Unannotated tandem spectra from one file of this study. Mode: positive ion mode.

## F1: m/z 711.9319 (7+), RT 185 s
342.126; 1.000 | 342.283; 0.161 | 343.128; 0.198 | 344.181; 0.538 | 345.184; 0.150 | 351.316; 0.161 | 360.131; 0.175 | 376.109; 0.142 | 408.223; 0.181 | 413.164; 0.447 | 442.227; 0.166 | 512.279; 0.200 | 585.259; 0.192 | 829.480; 0.176 | 1825.579; 0.170 | 1940.511; 0.160 | 2029.538; 0.163

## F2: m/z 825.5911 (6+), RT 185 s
340.192; 0.898 | 438.260; 0.479 | 486.254; 1.000 | 772.437; 0.477 | 776.231; 0.519 | 827.432; 0.586 | 1397.942; 0.506 | 2797.695; 0.559 | 3859.224; 0.581 | 4714.039; 0.631

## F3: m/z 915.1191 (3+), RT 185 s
197.131; 0.254 | 199.110; 0.265 | 217.084; 0.477 | 226.119; 0.385 | 227.104; 0.424 | 301.027; 0.679 | 304.112; 0.281 | 457.191; 0.725 | 554.250; 0.349 | 927.967; 0.304 | 928.483; 0.291 | 941.961; 0.728 | 942.456; 1.000 | 942.955; 0.513 | 984.503; 0.277 | 998.512; 0.253 | 998.986; 0.619 | 999.495; 0.327

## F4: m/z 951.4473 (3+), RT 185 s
199.107; 0.441 | 226.083; 0.410 | 226.119; 0.415 | 227.064; 0.371 | 244.094; 0.892 | 298.138; 0.348 | 301.033; 0.739 | 410.990; 0.298 | 417.141; 0.553 | 939.978; 0.334 | 940.474; 0.372 | 975.479; 0.337 | 975.970; 0.336 | 1010.991; 0.792 | 1011.508; 1.000 | 1118.053; 0.357 | 1182.561; 0.304 | 2227.567; 0.304

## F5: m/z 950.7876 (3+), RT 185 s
199.107; 0.369 | 206.909; 0.263 | 226.083; 0.394 | 226.119; 0.388 | 227.064; 0.487 | 227.104; 0.428 | 240.135; 0.264 | 244.094; 1.000 | 301.033; 0.896 | 356.714; 0.301 | 375.210; 0.312 | 417.141; 0.386 | 729.702; 0.265 | 1010.991; 0.385 | 1011.508; 0.695 | 1011.992; 0.387 | 1118.013; 0.356 | 1143.647; 0.290

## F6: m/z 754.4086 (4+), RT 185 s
209.092; 0.194 | 211.142; 0.181 | 213.085; 0.190 | 226.119; 1.000 | 226.156; 0.236 | 269.159; 0.250 | 270.143; 0.177 | 297.157; 0.162 | 301.039; 0.287 | 323.170; 0.236 | 420.222; 0.170 | 509.292; 0.221 | 580.335; 0.167 | 721.394; 0.199 | 734.401; 0.169 | 1066.529; 0.164 | 1067.539; 0.195 | 1145.643; 0.222

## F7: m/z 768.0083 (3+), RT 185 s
159.060; 0.197 | 167.082; 0.100 | 167.117; 0.121 | 171.114; 0.125 | 183.149; 0.109 | 195.115; 0.109 | 213.085; 0.206 | 216.099; 0.108 | 226.119; 0.211 | 228.133; 0.102 | 240.095; 0.129 | 243.115; 0.127 | 257.125; 0.120 | 261.128; 1.000 | 297.157; 0.098 | 301.039; 0.291 | 643.208; 0.101 | 2211.738; 0.109

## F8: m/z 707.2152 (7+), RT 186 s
530.185; 0.519 | 569.255; 0.922 | 570.248; 0.386 | 592.639; 0.412 | 719.402; 0.446 | 725.363; 0.539 | 779.398; 0.353 | 789.421; 0.421 | 789.897; 0.438 | 835.929; 0.409 | 848.444; 0.457 | 886.360; 0.446 | 887.352; 0.506 | 888.460; 1.000 | 888.972; 0.495 | 1026.559; 0.361 | 1319.692; 0.353 | 1449.723; 0.383

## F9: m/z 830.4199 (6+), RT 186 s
375.335; 0.646 | 385.205; 0.725 | 427.519; 0.734 | 547.298; 0.771 | 766.617; 0.750 | 850.943; 1.000 | 1064.103; 0.820 | 1878.448; 0.771

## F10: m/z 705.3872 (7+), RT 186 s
341.178; 0.318 | 378.896; 0.499 | 530.185; 0.472 | 569.259; 1.000 | 592.298; 0.328 | 719.402; 0.458 | 773.314; 0.433 | 835.436; 0.478 | 848.444; 0.379 | 886.357; 0.677 | 887.352; 0.327 | 887.954; 0.752 | 888.475; 0.661 | 888.972; 0.333 | 976.527; 0.314 | 980.536; 0.468 | 1105.557; 0.459 | 1319.641; 0.415

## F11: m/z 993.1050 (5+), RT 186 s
344.126; 0.916 | 355.164; 0.573 | 415.163; 0.616 | 424.217; 0.591 | 544.205; 0.854 | 619.309; 0.631 | 748.356; 0.524 | 935.079; 0.670 | 990.700; 0.560 | 1025.536; 0.769 | 1031.520; 0.618 | 1042.526; 0.623 | 1101.543; 0.570 | 1122.319; 0.611 | 1148.312; 1.000 | 1148.855; 0.837 | 1304.185; 0.550 | 1660.798; 0.814

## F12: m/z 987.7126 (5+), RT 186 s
401.136; 0.125 | 418.195; 0.133 | 419.140; 0.117 | 419.206; 0.126 | 431.197; 0.645 | 432.199; 0.562 | 436.170; 0.113 | 446.187; 0.131 | 447.193; 0.126 | 498.212; 0.113 | 515.216; 0.141 | 516.209; 0.202 | 533.224; 0.217 | 534.233; 0.262 | 551.237; 0.736 | 552.239; 1.000 | 553.249; 0.170 | 867.351; 0.105

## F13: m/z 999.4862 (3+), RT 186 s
226.119; 0.539 | 227.101; 0.290 | 283.140; 0.390 | 301.016; 0.609 | 353.182; 0.251 | 354.182; 0.315 | 355.121; 0.301 | 626.300; 0.636 | 684.305; 0.243 | 770.436; 0.583 | 771.447; 0.316 | 783.478; 0.245 | 789.373; 0.283 | 867.483; 1.000 | 868.477; 0.384 | 1111.580; 0.248 | 1122.602; 0.432 | 1725.399; 0.244

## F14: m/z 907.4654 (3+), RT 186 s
213.085; 0.288 | 218.419; 0.299 | 226.119; 0.290 | 246.898; 0.272 | 301.039; 1.000 | 309.156; 0.266 | 496.402; 0.262 | 519.079; 0.320 | 703.773; 0.251

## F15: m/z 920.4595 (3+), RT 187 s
201.085; 0.416 | 226.119; 0.496 | 254.146; 0.351 | 282.226; 0.395 | 283.140; 0.370 | 301.044; 1.000 | 350.695; 0.365 | 464.004; 0.367 | 466.028; 0.337 | 595.249; 0.356 | 920.457; 0.560 | 984.868; 0.373 | 1372.211; 0.426

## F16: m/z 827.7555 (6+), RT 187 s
344.127; 1.000 | 351.167; 0.368 | 355.164; 0.482 | 368.195; 0.374 | 415.163; 0.448 | 424.217; 0.438 | 544.205; 0.711 | 585.259; 0.457 | 619.309; 0.435 | 625.292; 0.383 | 774.146; 0.429 | 774.400; 0.374 | 785.412; 0.420 | 830.893; 0.659 | 831.407; 0.646 | 876.444; 0.344 | 901.451; 0.392 | 941.465; 0.371

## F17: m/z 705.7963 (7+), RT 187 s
530.185; 0.455 | 569.257; 0.816 | 591.309; 0.271 | 773.314; 0.401 | 835.436; 0.306 | 878.956; 0.246 | 879.460; 0.267 | 886.359; 0.816 | 887.381; 0.265 | 887.953; 1.000 | 888.476; 0.711 | 888.972; 0.391 | 976.494; 0.328 | 1105.557; 0.459 | 1106.544; 0.246 | 1218.640; 0.278 | 1319.692; 0.410 | 1320.671; 0.276

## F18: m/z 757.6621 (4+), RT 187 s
211.145; 0.264 | 212.104; 0.194 | 213.085; 0.230 | 225.046; 0.162 | 226.119; 0.927 | 226.156; 0.283 | 227.104; 0.190 | 239.096; 0.209 | 281.049; 0.240 | 299.063; 1.000 | 301.039; 0.420 | 323.170; 0.248 | 325.188; 0.155 | 359.033; 0.498 | 415.036; 0.304 | 580.320; 0.156 | 735.406; 0.312 | 790.446; 0.176

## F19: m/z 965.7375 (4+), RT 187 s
268.129; 0.559 | 301.022; 0.692 | 301.055; 0.705 | 353.232; 0.403 | 363.202; 0.487 | 390.196; 0.472 | 415.663; 0.446 | 451.227; 0.579 | 462.271; 0.757 | 975.479; 1.000 | 976.494; 0.733 | 1373.959; 0.485

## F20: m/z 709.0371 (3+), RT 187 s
183.149; 0.344 | 185.091; 0.417 | 195.077; 0.266 | 195.112; 0.431 | 208.108; 0.221 | 209.092; 0.296 | 213.089; 0.800 | 215.140; 0.223 | 216.132; 0.330 | 217.081; 0.227 | 222.125; 0.271 | 226.119; 1.000 | 240.100; 0.269 | 240.135; 0.782 | 244.131; 0.283 | 258.146; 0.349 | 313.185; 0.217 | 344.125; 0.277

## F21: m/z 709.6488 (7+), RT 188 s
344.127; 0.899 | 355.163; 0.556 | 368.198; 0.490 | 415.162; 0.507 | 424.219; 0.585 | 442.233; 0.518 | 543.280; 0.427 | 544.202; 0.674 | 585.243; 1.000 | 656.370; 0.522 | 716.276; 0.496 | 769.398; 0.490 | 773.888; 0.561 | 785.412; 0.381 | 830.904; 0.576 | 831.404; 0.727 | 907.466; 0.393 | 916.364; 0.406

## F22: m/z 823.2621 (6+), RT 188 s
530.185; 0.556 | 569.255; 0.405 | 719.402; 0.500 | 788.921; 0.471 | 789.183; 0.335 | 798.571; 0.328 | 886.360; 0.782 | 887.948; 1.000 | 888.460; 0.990 | 889.456; 0.389 | 976.494; 0.533 | 983.509; 0.443 | 1105.557; 0.677 | 1218.640; 0.372 | 1319.692; 0.386 | 4460.031; 0.435 | 4653.819; 0.371 | 4792.130; 0.378

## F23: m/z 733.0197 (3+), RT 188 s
155.081; 1.000 | 171.078; 0.210 | 186.125; 0.357 | 199.107; 0.276 | 212.104; 0.334 | 213.088; 0.692 | 215.140; 0.235 | 226.119; 0.340 | 227.101; 0.266 | 240.135; 0.285 | 269.126; 0.279 | 270.110; 0.346 | 301.016; 0.212 | 301.055; 0.225 | 756.440; 0.623 | 885.482; 0.309 | 886.473; 0.209 | 998.579; 0.242

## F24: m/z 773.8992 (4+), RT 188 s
213.085; 0.336 | 226.119; 0.418 | 240.135; 0.327 | 268.167; 0.124 | 270.181; 0.141 | 286.176; 0.999 | 301.044; 0.258 | 329.216; 0.140 | 339.203; 0.592 | 357.215; 1.000 | 428.289; 0.172 | 438.270; 0.325 | 456.280; 0.384 | 1257.495; 0.132 | 1718.266; 0.126 | 1883.966; 0.141 | 1943.727; 0.143 | 2795.948; 0.131

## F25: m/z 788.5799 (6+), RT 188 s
621.965; 0.895 | 629.815; 0.935 | 700.359; 0.879 | 704.656; 0.806 | 927.512; 0.915 | 1073.404; 0.910 | 1513.055; 0.868 | 3564.549; 1.000

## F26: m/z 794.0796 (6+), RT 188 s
781.059; 0.612 | 785.389; 0.519 | 907.495; 0.581 | 1021.984; 0.610 | 1171.077; 1.000 | 1805.977; 0.597 | 2104.582; 0.562 | 2759.022; 0.677 | 3051.932; 0.583 | 3999.061; 0.526 | 4284.114; 0.667 | 4501.242; 0.594

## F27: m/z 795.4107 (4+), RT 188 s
226.119; 0.535 | 228.133; 0.827 | 240.135; 1.000 | 241.081; 0.683 | 243.107; 0.835 | 258.111; 0.873 | 299.136; 0.485 | 301.039; 0.928 | 312.195; 0.579 | 325.150; 0.649 | 370.174; 0.563 | 537.267; 0.515 | 554.292; 0.464 | 781.387; 0.621 | 1065.557; 0.586 | 1171.077; 0.884 | 1171.593; 0.925 | 1172.110; 0.658

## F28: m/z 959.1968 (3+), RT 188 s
209.024; 0.132 | 209.092; 0.193 | 211.142; 0.228 | 226.119; 1.000 | 242.149; 0.169 | 243.135; 0.153 | 297.157; 0.258 | 301.044; 0.222 | 323.170; 0.282 | 420.222; 0.148 | 509.280; 0.373 | 665.873; 0.180 | 714.907; 0.194 | 955.481; 0.173 | 998.580; 0.148 | 1008.579; 0.152 | 1066.529; 0.300 | 2795.948; 0.144

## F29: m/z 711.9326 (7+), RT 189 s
369.175; 0.657 | 412.228; 0.541 | 426.203; 0.631 | 470.203; 1.000 | 583.288; 0.499 | 584.287; 0.410 | 728.434; 0.826 | 749.390; 0.449 | 750.537; 0.456 | 800.416; 0.422 | 857.482; 0.814 | 908.464; 0.555 | 1047.567; 0.511

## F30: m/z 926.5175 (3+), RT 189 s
195.115; 0.393 | 200.140; 0.269 | 204.266; 0.154 | 208.109; 0.185 | 226.119; 1.000 | 227.101; 0.199 | 228.133; 0.236 | 240.135; 0.184 | 264.167; 0.221 | 286.119; 0.177 | 297.157; 0.329 | 301.050; 0.448 | 320.850; 0.176 | 337.148; 0.204 | 420.222; 0.162 | 497.853; 0.211 | 747.412; 0.203 | 994.864; 0.202

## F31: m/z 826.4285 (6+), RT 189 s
490.600; 0.223 | 514.827; 0.225 | 665.375; 0.210 | 701.355; 0.270 | 826.438; 1.000 | 2827.962; 0.232

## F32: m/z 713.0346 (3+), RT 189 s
155.081; 1.000 | 167.082; 0.237 | 173.092; 0.236 | 185.094; 0.371 | 187.107; 0.203 | 199.107; 0.217 | 201.125; 0.345 | 212.104; 0.319 | 213.088; 0.652 | 215.103; 0.202 | 226.120; 0.493 | 226.156; 0.970 | 227.103; 0.641 | 240.135; 0.317 | 283.175; 0.268 | 284.126; 0.534 | 297.196; 0.222 | 430.226; 0.542

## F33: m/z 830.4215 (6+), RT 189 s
389.188; 0.667 | 397.249; 1.000 | 441.529; 0.682 | 795.359; 0.898 | 897.483; 0.791 | 2031.306; 0.752 | 3559.528; 0.910 | 4741.258; 0.825

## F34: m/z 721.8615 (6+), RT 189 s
301.050; 1.000 | 330.129; 0.891 | 433.338; 0.756 | 495.193; 0.853 | 521.257; 0.743 | 712.166; 0.816 | 760.366; 0.813 | 871.673; 0.790 | 974.531; 0.850 | 1589.232; 0.913

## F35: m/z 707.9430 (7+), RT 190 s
420.222; 1.000 | 669.317; 0.649 | 796.420; 0.798 | 1041.587; 0.796 | 3718.064; 0.775

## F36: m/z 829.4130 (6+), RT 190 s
344.126; 0.297 | 347.724; 0.251 | 397.249; 0.471 | 489.389; 0.261 | 494.295; 0.668 | 822.422; 0.293 | 829.403; 1.000 | 2423.718; 0.368 | 2842.060; 0.281

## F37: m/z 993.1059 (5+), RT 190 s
344.126; 0.946 | 355.164; 0.724 | 536.946; 0.487 | 544.205; 0.593 | 566.192; 0.520 | 606.603; 0.476 | 619.309; 0.489 | 865.435; 0.530 | 914.431; 0.543 | 977.510; 0.680 | 990.098; 0.716 | 993.115; 0.612 | 1005.458; 0.731 | 1122.319; 0.622 | 1148.353; 1.000 | 1259.460; 0.514 | 3665.570; 0.559 | 4919.617; 0.770

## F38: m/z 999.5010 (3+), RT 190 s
226.119; 0.960 | 237.135; 0.312 | 238.119; 0.568 | 292.995; 0.224 | 301.016; 0.354 | 301.055; 0.417 | 325.194; 0.320 | 505.305; 0.233 | 509.292; 0.267 | 626.300; 0.546 | 673.388; 0.458 | 770.436; 0.508 | 867.487; 1.000 | 868.504; 0.572 | 1122.602; 0.757 | 1123.612; 0.427 | 1173.533; 0.313 | 2798.807; 0.226

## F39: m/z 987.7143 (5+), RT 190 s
401.196; 0.166 | 419.206; 0.203 | 431.197; 0.668 | 432.198; 0.696 | 533.226; 0.238 | 534.232; 0.353 | 551.235; 0.838 | 552.241; 1.000 | 553.242; 0.168 | 930.491; 0.154 | 1049.243; 0.151 | 1145.601; 0.316 | 1145.851; 0.206 | 1146.351; 0.246 | 2310.272; 0.171 | 2333.452; 0.177 | 3099.726; 0.178 | 3613.714; 0.175

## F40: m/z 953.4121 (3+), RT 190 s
206.813; 0.293 | 212.100; 0.272 | 213.089; 0.449 | 221.657; 0.305 | 226.119; 1.000 | 240.135; 0.393 | 301.039; 0.941 | 305.919; 0.299 | 417.965; 0.270 | 1520.602; 0.317 | 1588.960; 0.326 | 2803.104; 0.318

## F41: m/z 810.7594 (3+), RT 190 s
169.097; 0.410 | 183.149; 0.152 | 184.097; 0.166 | 185.091; 0.202 | 195.115; 0.172 | 201.070; 0.161 | 212.104; 0.138 | 213.085; 0.260 | 226.119; 0.275 | 237.135; 0.135 | 240.135; 0.129 | 266.151; 0.138 | 301.033; 0.281 | 303.135; 1.000 | 304.141; 0.154 | 309.156; 0.133 | 690.340; 0.397 | 690.846; 0.236

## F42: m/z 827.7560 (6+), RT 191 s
344.126; 0.903 | 355.164; 0.568 | 368.195; 0.368 | 373.174; 0.382 | 424.217; 0.496 | 442.227; 0.560 | 514.263; 0.352 | 544.205; 0.765 | 585.244; 0.559 | 656.348; 0.392 | 769.886; 0.469 | 774.146; 0.342 | 830.918; 0.666 | 831.398; 1.000 | 907.466; 0.344 | 958.532; 0.352 | 993.518; 0.462 | 1008.545; 0.342

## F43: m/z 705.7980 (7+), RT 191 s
344.126; 0.398 | 530.198; 0.606 | 569.246; 0.941 | 658.283; 0.335 | 719.402; 0.465 | 757.314; 0.306 | 773.314; 0.494 | 848.444; 0.294 | 879.460; 0.315 | 886.351; 1.000 | 887.352; 0.390 | 887.947; 0.992 | 888.480; 0.921 | 888.972; 0.298 | 972.510; 0.333 | 1105.557; 0.623 | 1106.544; 0.504 | 1319.692; 0.302

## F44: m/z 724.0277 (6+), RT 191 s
298.138; 0.673 | 301.039; 0.783 | 330.129; 1.000 | 367.158; 0.233 | 378.904; 0.245 | 810.402; 0.304 | 827.432; 0.275 | 976.527; 0.310 | 2472.740; 0.305 | 2964.448; 0.296

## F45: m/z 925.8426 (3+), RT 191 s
195.112; 0.244 | 199.107; 0.231 | 200.140; 0.233 | 226.119; 1.000 | 240.135; 0.214 | 297.157; 0.346 | 298.155; 0.249 | 301.033; 0.646 | 323.170; 0.210 | 325.188; 0.242 | 326.147; 0.250 | 401.179; 0.375 | 458.569; 0.226 | 465.542; 0.218 | 509.280; 0.234 | 665.873; 0.229 | 1066.529; 0.278 | 2050.806; 0.232

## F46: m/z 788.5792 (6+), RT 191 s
348.066; 0.887 | 427.036; 0.733 | 427.187; 1.000 | 556.315; 0.869 | 699.028; 0.895 | 829.224; 0.904 | 1288.651; 0.834 | 2542.698; 0.914 | 2563.749; 0.877

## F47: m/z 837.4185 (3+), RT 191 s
183.149; 0.498 | 185.094; 0.333 | 186.125; 0.428 | 192.798; 0.336 | 195.112; 0.639 | 197.129; 0.464 | 212.104; 0.302 | 226.119; 0.775 | 301.039; 1.000 | 333.817; 0.279 | 508.196; 0.323 | 510.243; 0.303 | 674.289; 0.319 | 1239.547; 0.354 | 1316.251; 0.312

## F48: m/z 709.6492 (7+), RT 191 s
341.184; 0.380 | 344.126; 1.000 | 355.163; 0.546 | 368.194; 0.397 | 415.163; 0.524 | 424.218; 0.624 | 442.229; 0.650 | 514.263; 0.443 | 544.202; 0.788 | 585.256; 0.843 | 586.248; 0.368 | 656.366; 0.449 | 773.891; 0.496 | 785.412; 0.405 | 821.916; 0.408 | 830.893; 0.457 | 831.402; 0.731 | 916.348; 0.530

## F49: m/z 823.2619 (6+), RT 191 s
431.196; 1.000 | 530.185; 0.303 | 533.226; 0.341 | 551.236; 0.973 | 719.402; 0.413 | 733.718; 0.343 | 734.038; 0.343 | 848.444; 0.303 | 886.360; 0.641 | 887.948; 0.688 | 888.460; 0.419 | 1319.692; 0.448 | 1878.623; 0.350

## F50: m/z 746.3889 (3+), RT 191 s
155.081; 0.963 | 157.061; 0.693 | 183.152; 0.467 | 185.093; 0.481 | 195.112; 0.515 | 201.088; 0.652 | 201.122; 0.771 | 213.085; 0.591 | 226.119; 0.506 | 226.156; 0.546 | 227.101; 0.718 | 240.135; 0.634 | 272.089; 1.000 | 290.098; 0.644 | 301.039; 0.856 | 385.132; 0.545 | 572.315; 0.829 | 572.815; 0.585

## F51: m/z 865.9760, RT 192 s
496.224; 0.696 | 529.269; 0.993 | 557.274; 0.751 | 614.294; 0.898 | 623.333; 0.461 | 664.308; 0.767 | 746.338; 0.666 | 749.346; 0.801 | 753.370; 0.600 | 777.370; 1.000 | 808.449; 0.509

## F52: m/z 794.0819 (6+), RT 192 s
524.298; 0.818 | 572.036; 0.789 | 834.193; 0.924 | 904.451; 0.712 | 940.505; 0.844 | 4265.213; 1.000

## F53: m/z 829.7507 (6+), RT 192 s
393.208; 0.729 | 397.240; 1.000 | 415.154; 0.569 | 494.295; 0.759 | 745.901; 0.667 | 1186.719; 0.709 | 1242.645; 0.760 | 2146.874; 0.850 | 2197.736; 0.707

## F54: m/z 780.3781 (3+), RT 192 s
167.080; 0.635 | 169.097; 0.368 | 169.134; 0.542 | 183.149; 0.440 | 185.091; 0.599 | 197.128; 0.336 | 201.088; 0.427 | 201.122; 0.387 | 213.085; 0.923 | 226.119; 0.539 | 226.156; 0.418 | 227.101; 0.761 | 238.118; 0.426 | 240.135; 0.354 | 301.033; 1.000 | 347.488; 0.387 | 354.146; 0.526 | 699.266; 0.368

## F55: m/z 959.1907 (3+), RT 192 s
226.119; 1.000 | 270.143; 0.174 | 301.022; 0.233 | 301.061; 0.198 | 316.098; 0.167 | 323.170; 0.211 | 325.188; 0.156 | 420.222; 0.168 | 509.292; 0.238 | 584.348; 0.175 | 665.873; 0.155 | 714.395; 0.177 | 714.907; 0.165 | 1048.514; 0.144 | 1066.529; 0.296 | 1067.539; 0.151 | 1233.665; 0.156 | 1428.798; 0.163

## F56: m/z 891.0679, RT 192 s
516.802; 0.877 | 615.833; 1.000 | 804.711; 0.981

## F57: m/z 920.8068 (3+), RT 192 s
211.145; 0.846 | 224.103; 0.282 | 226.119; 1.000 | 240.135; 0.387 | 242.113; 0.310 | 254.111; 0.507 | 269.159; 0.365 | 295.138; 0.375 | 301.050; 0.379 | 313.150; 0.301 | 340.185; 0.530 | 356.165; 0.389 | 378.177; 0.302 | 380.190; 0.300 | 411.223; 0.440 | 441.240; 0.305 | 510.268; 0.235 | 621.299; 0.391

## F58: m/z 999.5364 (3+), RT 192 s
208.105; 0.158 | 209.092; 0.131 | 221.102; 0.149 | 226.118; 1.000 | 227.101; 0.154 | 238.119; 0.139 | 284.140; 0.204 | 301.016; 0.234 | 301.055; 0.274 | 323.170; 0.165 | 420.222; 0.153 | 425.251; 0.180 | 509.292; 0.163 | 626.300; 0.142 | 858.454; 0.151 | 867.489; 0.159 | 907.495; 0.143 | 1741.202; 0.151

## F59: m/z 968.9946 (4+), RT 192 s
266.151; 0.920 | 268.129; 0.685 | 301.022; 0.937 | 301.055; 0.666 | 337.221; 0.727 | 349.184; 0.572 | 380.198; 0.658 | 400.214; 0.676 | 434.279; 0.692 | 462.271; 1.000 | 463.275; 0.519 | 784.397; 0.522 | 802.413; 0.623 | 975.479; 0.535 | 1325.683; 0.528 | 2307.057; 0.622 | 2442.528; 0.627 | 3327.787; 0.704

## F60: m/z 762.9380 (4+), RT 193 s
212.104; 0.440 | 213.089; 0.376 | 226.119; 0.448 | 226.156; 1.000 | 233.057; 0.217 | 240.135; 0.275 | 297.190; 0.244 | 301.027; 0.792 | 302.135; 0.310 | 361.027; 0.204 | 613.347; 0.360 | 613.853; 0.352 | 640.903; 0.211 | 762.939; 0.498 | 1000.513; 0.356 | 1072.914; 0.239 | 1225.703; 0.325 | 1435.722; 0.234

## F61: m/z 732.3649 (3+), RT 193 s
155.081; 1.000 | 172.108; 0.410 | 183.149; 0.266 | 212.103; 0.771 | 213.089; 0.346 | 226.119; 0.337 | 226.156; 0.300 | 229.083; 0.446 | 231.061; 0.509 | 269.126; 0.274 | 301.033; 0.364 | 344.110; 0.860 | 415.145; 0.702 | 472.168; 0.731 | 733.910; 0.298 | 790.422; 0.542 | 790.923; 0.256 | 791.424; 0.457

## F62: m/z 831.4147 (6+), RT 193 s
355.071; 0.608 | 444.250; 0.395 | 592.995; 0.242 | 823.410; 0.460 | 831.407; 1.000 | 951.468; 0.287 | 1024.514; 0.377 | 1847.205; 0.279 | 2058.805; 0.269 | 3508.783; 0.295

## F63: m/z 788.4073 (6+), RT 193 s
344.126; 0.367 | 348.073; 0.446 | 361.145; 0.445 | 370.174; 0.250 | 401.861; 0.243 | 559.526; 0.256 | 788.398; 1.000 | 1001.533; 0.310 | 4037.891; 0.306

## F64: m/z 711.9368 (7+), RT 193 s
341.144; 1.000 | 409.207; 0.587 | 426.231; 0.731 | 436.219; 0.746 | 450.271; 0.593 | 454.226; 0.691 | 498.797; 0.497 | 980.536; 0.552

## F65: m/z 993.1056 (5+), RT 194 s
344.126; 1.000 | 355.157; 0.777 | 544.205; 0.804 | 977.510; 0.973 | 984.006; 0.653 | 1031.520; 0.726 | 1031.840; 0.918 | 1148.312; 0.759 | 1439.174; 0.688

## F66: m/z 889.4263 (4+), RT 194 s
266.151; 0.433 | 269.126; 0.301 | 297.190; 0.307 | 301.022; 0.342 | 301.055; 0.262 | 311.173; 0.564 | 328.110; 0.333 | 337.188; 0.762 | 346.123; 1.000 | 380.190; 0.236 | 417.159; 0.575 | 418.158; 0.260 | 444.240; 0.249 | 543.035; 0.240 | 997.497; 0.277 | 1007.000; 0.289 | 1356.898; 0.249 | 2150.724; 0.253

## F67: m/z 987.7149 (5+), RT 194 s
948.983; 0.729 | 964.164; 1.000 | 1214.631; 0.700

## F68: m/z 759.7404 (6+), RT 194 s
333.150; 1.000 | 349.121; 0.429 | 361.027; 0.678 | 779.398; 0.439 | 885.539; 0.689 | 957.482; 0.481 | 1472.505; 0.463 | 3636.912; 0.491 | 4356.974; 0.703

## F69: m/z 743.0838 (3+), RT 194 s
155.081; 0.467 | 169.099; 0.205 | 169.134; 0.200 | 181.096; 0.251 | 183.149; 0.748 | 185.091; 0.263 | 187.071; 0.720 | 199.107; 1.000 | 209.092; 0.258 | 211.144; 0.570 | 213.087; 0.529 | 226.118; 0.467 | 227.104; 0.985 | 228.137; 0.238 | 301.039; 0.323 | 302.133; 0.920 | 324.227; 0.259 | 326.172; 0.213

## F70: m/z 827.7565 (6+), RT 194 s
344.126; 0.920 | 415.163; 0.626 | 424.217; 0.647 | 442.227; 0.812 | 443.217; 0.568 | 544.205; 0.991 | 619.309; 0.755 | 773.637; 0.577 | 794.421; 0.616 | 818.411; 0.542 | 830.893; 1.000 | 831.407; 0.899 | 908.141; 0.521 | 916.364; 0.508 | 957.546; 0.631 | 1025.536; 0.597 | 1069.827; 0.537 | 3603.475; 0.555

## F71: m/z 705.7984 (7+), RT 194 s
341.185; 0.374 | 350.138; 0.302 | 530.198; 0.364 | 569.256; 1.000 | 591.309; 0.295 | 592.654; 0.320 | 688.378; 0.281 | 773.314; 0.327 | 835.929; 0.322 | 848.444; 0.399 | 886.360; 0.677 | 887.381; 0.487 | 887.948; 0.849 | 888.460; 0.904 | 1000.513; 0.290 | 1105.557; 0.494 | 1106.544; 0.365 | 1319.692; 0.440

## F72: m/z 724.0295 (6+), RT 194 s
298.138; 0.468 | 299.948; 0.133 | 301.033; 0.447 | 306.523; 0.132 | 330.129; 1.000 | 341.185; 0.188 | 603.297; 0.155 | 699.862; 0.155 | 827.458; 0.249 | 850.171; 0.147 | 955.545; 0.162 | 976.527; 0.169 | 1025.465; 0.181 | 1815.987; 0.161

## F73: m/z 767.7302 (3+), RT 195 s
159.092; 0.285 | 185.093; 0.240 | 187.108; 0.230 | 199.107; 0.241 | 201.122; 0.198 | 212.104; 0.223 | 213.088; 0.854 | 223.156; 0.194 | 226.119; 0.331 | 226.156; 0.397 | 227.104; 0.197 | 251.150; 0.233 | 261.128; 1.000 | 301.050; 0.331 | 324.146; 0.241 | 427.178; 0.274 | 795.407; 0.204 | 852.437; 0.204

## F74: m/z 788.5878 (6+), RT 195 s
344.126; 1.000 | 348.073; 0.860 | 401.144; 0.559 | 1417.158; 0.576 | 3781.659; 0.580

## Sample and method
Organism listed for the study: Rattus norvegicus
Instrument: Thermo Q Exactive HF-X Orbitrap
Method: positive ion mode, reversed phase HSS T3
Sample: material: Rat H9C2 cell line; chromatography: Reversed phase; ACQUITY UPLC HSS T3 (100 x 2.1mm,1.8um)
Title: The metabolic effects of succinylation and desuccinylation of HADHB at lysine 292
